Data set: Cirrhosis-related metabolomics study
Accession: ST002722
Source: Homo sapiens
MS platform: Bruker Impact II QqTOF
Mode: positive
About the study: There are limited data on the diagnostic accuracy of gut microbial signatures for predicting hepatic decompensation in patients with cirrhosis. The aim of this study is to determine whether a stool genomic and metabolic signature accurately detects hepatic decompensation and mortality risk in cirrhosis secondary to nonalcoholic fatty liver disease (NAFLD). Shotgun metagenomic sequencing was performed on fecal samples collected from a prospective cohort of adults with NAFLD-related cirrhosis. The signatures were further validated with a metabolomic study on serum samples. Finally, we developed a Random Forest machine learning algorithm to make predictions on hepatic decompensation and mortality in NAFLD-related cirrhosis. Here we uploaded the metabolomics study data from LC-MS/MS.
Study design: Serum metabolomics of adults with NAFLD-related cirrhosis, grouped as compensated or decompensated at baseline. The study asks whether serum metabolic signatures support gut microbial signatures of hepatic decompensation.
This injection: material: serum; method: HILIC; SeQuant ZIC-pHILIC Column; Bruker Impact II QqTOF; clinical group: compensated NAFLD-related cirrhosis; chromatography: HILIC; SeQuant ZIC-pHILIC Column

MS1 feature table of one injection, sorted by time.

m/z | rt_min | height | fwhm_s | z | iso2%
815.767 | 4.26 | 1.9e3 | 62 | - | -
803.960 | 4.26 | 1.8e3 | 68 | - | -
847.589 | 4.26 | 1.8e3 | 77 | - | -
801.360 | 4.26 | 1.8e3 | 57 | - | -
876.610 | 4.26 | 1.8e3 | 57 | - | -
774.939 | 4.26 | 1.8e3 | 65 | - | -
800.357 | 4.26 | 1.7e3 | 24 | - | -
783.746 | 4.26 | 1.6e3 | 92 | - | -
899.633 | 4.26 | 1.6e3 | 18 | 1 | -
856.396 | 4.26 | 1.6e3 | 42 | - | -
755.526 | 4.26 | 1.6e3 | 65 | - | -
850.394 | 4.26 | 1.6e3 | 80 | - | -
806.371 | 4.26 | 1.5e3 | 59 | - | -
865.401 | 4.26 | 1.5e3 | 45 | - | -
839.185 | 4.26 | 1.5e3 | 59 | - | -
844.985 | 4.26 | 1.5e3 | 59 | - | -
870.604 | 4.26 | 1.5e3 | 42 | - | -
859.398 | 4.26 | 1.5e3 | 65 | - | -
841.391 | 4.26 | 1.4e3 | 77 | - | -
839.386 | 4.26 | 1.3e3 | 27 | - | -
885.417 | 4.26 | 1.3e3 | 24 | - | -
862.200 | 4.26 | 1.3e3 | 65 | - | -
815.966 | 4.26 | 1.3e3 | 86 | - | -
692.324 | 4.26 | 1.3e3 | 88 | - | -
806.164 | 4.26 | 1.2e3 | 62 | - | -
797.362 | 4.26 | 1.2e3 | 116 | - | -
692.150 | 4.26 | 1.0e3 | 36 | - | -
704.825 | 4.26 | 9.9e2 | 56 | - | -
786.595 | 4.26 | 9.6e2 | 35 | - | -
809.564 | 4.31 | 2.3e3 | 89 | - | -
768.738 | 4.31 | 2.3e3 | 116 | - | -
786.348 | 4.31 | 2.3e3 | 62 | - | -
818.568 | 4.31 | 2.1e3 | 83 | - | -
809.367 | 4.31 | 2.0e3 | 65 | - | -
812.367 | 4.31 | 2.0e3 | 74 | - | -
789.352 | 4.31 | 2.0e3 | 62 | - | -
824.374 | 4.31 | 2.0e3 | 60 | - | -
815.369 | 4.31 | 2.0e3 | 57 | - | -
868.006 | 4.31 | 2.0e3 | 45 | - | -
798.155 | 4.31 | 1.9e3 | 65 | - | -
